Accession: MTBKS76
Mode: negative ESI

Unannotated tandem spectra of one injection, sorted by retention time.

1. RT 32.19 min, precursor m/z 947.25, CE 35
(723.09,18); (724.21,4); (741.06,100); (742.08,30); (755.10,7)

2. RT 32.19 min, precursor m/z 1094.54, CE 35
(1048.33,100)

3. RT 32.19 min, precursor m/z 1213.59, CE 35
(919.36,12); (920.45,8); (1051.32,25); (1052.33,20); (1081.34,100); (1082.35,69)

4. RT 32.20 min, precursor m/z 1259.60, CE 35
(802.17,14); (932.72,15); (935.53,23); (947.61,26); (1077.28,21); (1080.75,16); (1095.28,17); (1097.20,85); (1098.36,50); (1158.48,22); (1210.52,48); (1212.23,25); (1213.25,44); (1215.46,21); (1235.60,20); (1237.36,21); (1238.55,100); (1239.56,19)

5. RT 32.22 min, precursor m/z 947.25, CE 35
(723.07,14); (724.07,5); (741.10,100); (742.08,32); (755.08,6)

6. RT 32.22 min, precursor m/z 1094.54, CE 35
(1048.27,100)

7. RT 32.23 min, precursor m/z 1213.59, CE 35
(757.28,4); (919.29,12); (920.39,6); (1051.38,25); (1052.44,17); (1081.38,100); (1082.43,63)

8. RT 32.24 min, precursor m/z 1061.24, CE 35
(761.07,10); (887.46,15); (928.04,11); (930.69,17); (947.04,50); (963.88,10); (967.48,14); (977.22,14); (981.69,24); (987.08,10); (991.99,41); (997.10,16); (1013.12,100); (1014.04,98); (1015.06,34); (1026.03,11); (1036.20,15); (1037.86,20)

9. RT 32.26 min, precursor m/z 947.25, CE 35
(723.08,15); (724.02,4); (741.13,100); (742.17,31); (755.09,6)

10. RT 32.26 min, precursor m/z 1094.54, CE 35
(1048.30,100)

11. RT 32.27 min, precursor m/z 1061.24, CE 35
(447.19,26); (588.90,25); (809.32,25); (899.16,32); (928.29,42); (934.60,30); (947.05,100); (954.96,27); (957.12,38); (969.66,28); (980.70,23); (1013.09,68); (1013.85,53); (1014.49,89); (1015.32,23); (1017.53,40); (1023.06,42); (1026.87,59)

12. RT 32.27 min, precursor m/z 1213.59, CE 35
(919.35,12); (920.39,6); (991.10,3); (1051.39,32); (1052.43,19); (1081.36,100); (1082.35,66)
